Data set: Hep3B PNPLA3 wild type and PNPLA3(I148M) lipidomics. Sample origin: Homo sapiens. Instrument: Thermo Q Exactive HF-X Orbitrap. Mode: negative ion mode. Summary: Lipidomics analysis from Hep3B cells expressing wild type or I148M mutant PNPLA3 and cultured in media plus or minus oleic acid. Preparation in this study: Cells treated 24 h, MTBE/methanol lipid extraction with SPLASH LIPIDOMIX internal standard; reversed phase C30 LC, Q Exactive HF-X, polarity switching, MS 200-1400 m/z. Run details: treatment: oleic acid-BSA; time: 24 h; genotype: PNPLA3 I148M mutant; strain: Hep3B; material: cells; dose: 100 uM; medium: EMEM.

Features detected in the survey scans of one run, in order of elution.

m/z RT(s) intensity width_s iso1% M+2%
242.943 52 1.5e5 14 - -
241.995 52 1.5e5 6 - -
306.919 52 1.1e5 4 - -
231.992 52 9.7e4 5 9 -
238.931 52 8.4e4 4 - -
217.976 52 8.1e4 5 - -
310.931 52 7.7e4 12 - -
510.881 52 7.6e4 4 - -
578.869 52 6.0e4 10 - -
374.907 52 5.9e4 4 - -
442.894 52 5.5e4 5 - -
264.934 52 5.1e4 5 - -
646.856 52 4.8e4 6 - -
714.844 52 4.5e4 7 - -
332.922 52 4.1e4 4 - -
384.935 53 3.1e5 6 8 -
452.923 53 1.9e5 7 11 -
202.928 53 1.9e5 5 - -
520.910 53 1.6e5 7 - -
588.898 53 1.5e5 7 - -
298.943 53 1.2e5 5 - -
226.966 53 1.1e5 6 - -
724.873 53 7.2e4 7 - -
294.953 53 5.6e4 5 - -
792.860 53 5.0e4 9 - -
656.885 54 9.5e4 7 18 -
249.022 54 5.9e4 8 - -
248.902 55 1.2e5 8 10 10
222.878 55 9.7e4 10 - -
238.072 55 6.5e4 5 - -
219.878 55 6.3e4 10 - -
243.069 55 4.0e4 6 - -
227.071 56 2.1e5 7 17 -
216.879 56 7.4e4 10 - -
263.038 56 6.8e4 5 - -
333.113 56 6.0e4 11 21 -
224.880 56 4.8e4 10 - -
351.124 56 4.5e4 6 - -
221.878 56 4.4e4 9 - -
218.877 56 4.2e4 8 - -
219.048 56 4.0e4 7 - -
305.082 56 3.7e4 4 - -
227.092 56 3.7e4 10 - -
305.118 57 3.0e5 9 25 -
429.080 57 2.0e5 6 30 -
447.134 57 1.7e5 6 24 -
411.160 57 1.4e5 11 33 -
517.202 57 7.1e4 10 40 -
211.097 58 9.9e4 7 12 -
220.877 58 6.4e4 11 - -
419.111 58 5.3e4 10 29 -
525.153 58 4.3e4 10 - -
582.881 58 3.6e4 10 - -
242.176 59 1.6e5 8 16 -
266.989 60 1.2e5 8 15 32
221.082 60 3.9e4 9 - -
285.077 60 3.8e4 9 - -
473.182 60 3.6e4 8 27 -
295.155 61 9.9e4 9 20 -
258.077 65 8.2e4 9 17 -
433.140 65 4.9e4 7 29 -
423.164 67 9.7e4 8 21 -
210.884 69 6.4e4 16 - -
293.176 70 3.1e5 10 23 -
297.153 70 1.5e5 7 20 -
599.344 70 3.6e4 13 42 -
239.129 71 2.4e5 8 12 -
236.105 71 6.7e4 9 18 -
221.154 71 5.6e4 9 - -
356.075 71 1.0e5 9 21 -
387.286 74 1.6e5 7 23 -
308.075 75 8.3e4 8 15 -
309.174 76 3.2e5 8 17 -
243.160 77 4.4e4 10 15 -
353.200 80 1.8e5 8 19 -
388.156 80 9.1e4 12 - -
293.140 80 8.4e4 12 - -
397.226 84 8.7e4 9 - -
441.253 84 3.9e4 11 - -
502.149 86 4.0e4 11 - -
315.254 89 4.5e4 20 20 -
325.184 90 2.4e5 18 22 3
233.154 91 4.9e4 10 18 -
619.289 95 4.4e4 5 26 -
555.273 97 2.7e5 7 29 6
353.200 98 2.8e5 6 17 4
221.154 98 4.9e4 10 19 -
415.318 98 4.5e4 8 26 -
397.226 102 1.4e5 7 21 -
441.253 105 7.4e4 7 22 -
391.285 106 9.8e4 8 24 -
485.279 106 4.4e4 7 29 -
293.179 107 2.9e5 6 15 3
524.278 109 1.0e5 6 30 7
250.145 112 7.8e4 11 16 -
588.331 112 5.6e4 15 38 -
538.315 114 1.0e5 12 29 6
500.278 115 2.3e5 7 31 4
564.331 115 4.3e4 15 - -
552.273 117 8.7e4 6 28 6
528.273 124 1.2e5 7 27 -
264.161 124 8.6e4 18 - -
526.315 125 6.2e4 9 30 -
483.273 125 3.7e4 7 32 -
337.205 129 1.3e5 7 15 -
597.305 132 4.6e4 6 30 -
381.232 141 8.4e4 7 19 -
473.282 148 2.2e5 6 31 4
425.258 149 6.4e4 5 24 -
608.318 153 7.0e4 8 37 -
469.284 154 4.1e4 6 - -
297.059 157 4.1e4 15 - -
255.233 157 4.0e4 13 - -
321.210 158 9.2e4 6 - -
515.262 160 1.1e5 8 - -
326.187 160 5.1e4 22 - -
441.246 160 5.0e4 11 - -
300.096 161 2.0e5 255 - -
329.032 161 1.1e5 29 - -
275.076 162 7.9e4 26 - -
314.112 163 7.5e4 174 - -
256.955 163 4.5e4 18 - -
212.964 163 4.2e4 37 - -
771.336 163 3.5e4 6 - -
641.377 163 2.4e5 10 40 -
703.348 163 5.5e4 12 - -
777.352 163 3.7e4 13 - -
709.365 164 7.9e4 10 - -
573.135 164 4.6e4 8 95 -
315.254 164 4.1e4 16 - -
387.103 164 4.1e4 17 - -
302.832 164 3.8e4 13 - -
212.979 165 2.6e5 23 - -
506.325 165 1.9e5 11 30 -
271.016 165 1.6e5 21 - -
299.919 165 1.2e5 13 - -
512.363 165 8.4e4 10 - -
210.969 165 7.4e4 120 - -
288.293 165 6.5e4 8 - -
340.203 165 4.4e4 17 - -
401.082 165 4.2e4 16 - -
1013.729 165 4.0e4 5 - -
634.333 165 3.6e4 10 - -
553.325 166 1.6e5 6 30 -
384.935 166 7.8e4 25 - -
348.954 166 5.2e4 20 - -
692.415 166 3.7e4 7 - -
233.930 166 3.6e4 21 - -
297.059 166 3.6e4 10 - -
264.934 166 3.6e4 21 - -
491.262 167 1.3e5 14 - -
214.508 167 8.1e4 16 - -
212.881 167 5.0e4 24 - -
423.275 167 4.9e4 14 45 -
281.249 167 4.7e4 12 - -
232.986 168 1.7e5 21 - -
546.281 168 6.3e4 6 - -
368.961 168 3.5e4 5 - -
506.289 172 3.7e4 9 - -
301.217 177 5.9e4 12 - -
524.336 182 8.1e4 12 29 -
436.283 186 1.1e5 8 24 -
599.321 187 1.8e5 6 29 7
526.352 189 5.6e4 12 27 -
554.346 192 1.9e5 12 31 7
271.228 194 9.4e4 7 21 -
466.294 196 1.2e5 7 26 -
537.320 196 3.7e4 7 35 -
462.299 197 4.3e4 9 23 -
327.233 209 2.1e5 11 26 -
297.244 209 4.7e4 14 19 -
353.143 225 6.2e4 13 23 -
695.434 225 4.2e4 30 - -
253.217 226 6.1e4 12 20 -
303.233 227 2.1e5 11 23 -
443.263 229 4.0e4 13 - -
694.431 230 1.0e5 27 - -
271.016 234 1.7e5 33 - -
720.446 235 1.7e5 21 42 14
299.919 235 6.4e4 24 - -
348.954 237 5.7e4 24 - -
368.961 238 5.6e4 27 - -
704.337 238 5.2e4 9 - -
633.397 238 4.9e4 20 - -
344.979 238 4.3e4 17 - -
227.982 238 3.7e4 19 - -
359.071 239 3.5e4 20 - -
636.350 240 1.6e5 11 33 -
232.986 241 3.4e5 20 9 -
632.394 241 1.0e5 20 - -
469.278 242 2.7e5 15 30 -
214.505 242 6.8e4 13 - -
329.249 242 5.2e4 9 - -
407.169 242 3.6e4 15 - -
384.935 243 2.2e5 15 - -
391.262 243 6.3e4 15 - -
264.934 243 6.2e4 14 - -
207.088 243 5.7e4 8 - -
429.283 243 5.4e4 8 - -
473.283 243 5.1e4 8 - -
513.285 243 4.8e4 6 - -
283.264 243 4.4e4 9 - -
279.233 243 4.3e4 9 - -
430.069 243 3.6e4 15 - -
231.985 243 3.6e4 9 - -
548.297 244 1.1e5 7 24 -
455.282 244 5.8e4 6 - -
594.378 245 2.3e5 13 32 10
616.284 245 3.7e4 8 - -
506.325 250 2.4e5 8 31 -
828.406 260 4.3e4 17 51 -
552.367 282 4.3e4 16 31 -
464.314 288 1.9e5 9 29 -
222.878 292 4.7e4 77 - -
554.383 295 4.0e4 15 44 -
299.259 296 5.1e4 7 24 -
582.378 298 6.5e4 14 36 -
494.325 301 3.6e4 7 25 -
635.416 310 7.8e4 7 41 -
348.954 315 6.3e4 28 - -
355.158 316 1.2e5 12 - -
400.156 316 4.7e4 12 - -
255.233 317 1.1e5 7 - -
371.153 319 6.8e4 12 - -
207.088 320 7.6e4 18 - -
329.233 320 3.7e4 17 - -
239.092 321 7.2e4 15 - -
407.169 321 5.7e4 16 - -
262.075 321 4.0e4 19 - -
311.223 321 3.7e4 10 - -
829.593 322 8.7e4 14 51 -
203.060 322 4.7e4 28 - -
812.585 323 1.1e5 18 - -
214.505 323 1.0e5 16 - -
294.179 323 5.1e4 13 - -
400.909 323 5.1e4 14 - -
530.867 323 5.1e4 15 - -
489.277 323 4.2e4 5 - -
468.897 323 3.7e4 20 - -
285.207 324 4.4e4 17 - -
426.171 325 1.5e5 14 28 -
430.929 325 6.6e4 13 - -
624.868 325 4.3e4 16 - -
474.286 326 7.0e4 12 - -
482.877 326 5.8e4 14 - -
560.887 326 5.2e4 13 - -
414.889 326 4.6e4 11 - -
791.614 326 4.0e4 17 - -
608.893 326 3.6e4 5 - -
811.582 327 2.0e5 19 - -
294.950 327 1.8e5 14 - -
795.636 327 1.3e5 17 28 -
758.588 327 9.2e4 17 51 -
744.598 327 8.6e4 13 - -
766.621 327 8.2e4 12 52 -
598.855 327 4.9e4 11 - -
436.949 327 4.5e4 10 - -
280.967 327 4.1e4 15 - -
229.144 327 3.7e4 19 - -
264.934 328 1.7e5 13 - -
520.910 328 1.2e5 17 - -
452.923 328 1.2e5 15 - -
715.613 328 1.0e5 16 55 36
508.876 328 9.4e4 12 - -
576.863 328 8.6e4 14 - -
288.936 328 7.9e4 14 - -
221.154 328 7.7e4 15 - -
424.912 328 7.6e4 13 - -
650.868 328 7.2e4 13 - -
313.238 328 6.4e4 17 - -
236.105 328 5.8e4 15 - -
534.887 328 5.7e4 11 - -
271.228 328 5.3e4 19 - -
637.432 328 5.2e4 9 - -
556.881 328 4.9e4 7 - -
686.839 328 4.9e4 6 - -
215.128 328 4.3e4 18 - -
761.595 328 4.1e4 8 - -
735.582 329 3.3e5 16 48 46
446.906 329 2.5e5 12 - -
481.332 329 2.2e5 12 30 -
563.504 329 1.7e5 10 57 -
440.888 329 1.3e5 13 - -
214.502 329 1.2e5 10 - -
349.236 329 1.2e5 11 - -
582.880 329 1.1e5 13 - -
362.942 329 1.0e5 7 - -
533.143 329 9.8e4 12 29 -
368.961 329 9.5e4 20 - -
618.851 329 8.0e4 15 - -
663.424 329 7.8e4 5 - -
498.918 329 7.3e4 7 - -
857.598 329 6.4e4 16 - -
344.979 329 6.1e4 18 - -
417.223 329 6.0e4 11 - -
212.881 329 5.4e4 14 - -
302.830 329 5.4e4 14 - -
242.994 329 4.8e4 16 - -
274.977 329 4.8e4 15 - -
981.861 329 4.7e4 8 - -
319.116 329 4.7e4 13 - -
366.226 329 4.6e4 10 - -
604.872 329 4.6e4 8 - -
628.876 329 4.5e4 7 - -
204.970 329 4.1e4 12 - -
297.162 329 3.9e4 16 - -
1097.779 329 3.9e4 6 - -
781.529 329 3.7e4 5 - -
396.891 329 3.6e4 7 - -
316.948 329 3.3e5 13 - -
293.176 329 2.9e5 13 - -
378.918 329 2.6e5 12 - -
325.184 329 2.5e5 20 - -
514.893 329 2.2e5 13 - -
743.595 329 2.2e5 12 - -
242.943 329 2.1e5 15 - -
310.931 329 2.0e5 14 - -
473.282 329 1.9e5 14 - -
409.311 329 1.1e5 8 - -
300.975 329 9.9e4 14 - -
372.901 329 8.6e4 14 - -
299.919 329 8.1e4 13 - -
517.149 329 7.5e4 10 - -
550.864 329 6.8e4 14 - -
492.899 329 6.5e4 16 - -
379.179 329 5.2e4 6 - -
536.884 329 5.1e4 15 - -
462.879 329 4.9e4 15 - -
298.957 329 4.8e4 9 - -
356.924 329 4.7e4 13 - -
280.983 329 4.6e4 14 - -
857.570 329 4.5e4 5 - -
459.130 329 4.4e4 4 - -
315.254 329 4.2e4 4 - -
644.851 329 4.0e4 18 - -
566.905 329 4.0e4 18 - -
295.228 329 3.9e4 20 - -
602.875 329 3.9e4 16 - -
211.097 329 3.9e4 17 - -
271.016 330 2.8e5 26 - -
839.619 330 2.7e5 17 55 23
357.280 330 2.4e5 7 28 -
861.592 330 2.3e5 17 39 -
304.914 330 1.3e5 15 - -
760.586 330 9.5e4 12 - -
312.172 330 7.3e4 19 - -
210.884 330 5.7e4 23 - -
588.898 330 5.6e4 17 - -
297.243 330 5.1e4 18 - -
333.095 330 4.7e4 17 - -
299.259 330 4.6e4 16 - -
242.176 330 4.2e4 17 - -
212.979 331 3.4e5 27 - -
533.292 357 5.3e4 7 - -
622.409 362 4.8e4 15 - -
596.394 363 6.0e4 16 - -
534.357 364 1.9e5 8 29 -
300.096 365 1.8e5 188 - -
314.112 365 6.8e4 79 - -
508.341 366 1.3e5 6 28 -
214.505 368 4.0e4 23 - -
859.588 370 2.8e5 18 65 26
736.585 370 8.7e4 20 - -
811.582 370 7.3e4 20 55 -
760.586 371 5.2e4 18 43 -
738.583 371 3.7e4 18 - -
742.632 372 1.3e5 31 - -
840.622 372 4.5e4 17 50 -
727.648 373 4.1e4 20 - -
446.376 375 4.9e4 12 39 -
793.629 376 2.9e5 18 51 17
743.636 376 6.8e4 31 - -
715.613 376 5.9e4 19 - -
839.619 377 8.2e4 15 - -
353.306 388 6.0e4 5 - -
214.502 394 3.9e4 22 - -
222.878 397 3.4e5 4 - -
220.877 397 2.5e5 4 - -
219.878 397 2.4e5 4 - -
216.879 397 1.9e5 4 - -
233.930 397 1.7e5 4 - -
221.878 397 1.6e5 4 - -
224.880 397 1.6e5 4 - -
207.931 397 1.5e5 5 - -
218.878 397 1.3e5 4 - -
204.940 397 6.0e4 5 - -
232.931 397 5.9e4 6 - -
202.928 397 5.2e4 5 - -
359.296 398 5.2e4 7 - -
494.363 411 4.3e4 12 - -
839.488 420 1.2e5 6 58 18
773.642 423 4.1e4 34 - -
348.954 425 5.9e4 14 - -
760.586 425 5.9e4 48 - -
901.546 425 4.3e4 4 - -
744.599 425 4.0e4 71 - -
858.575 425 3.8e4 14 - -
650.869 425 3.6e4 14 - -
758.588 426 4.6e4 11 51 -
857.572 426 4.1e4 10 - -
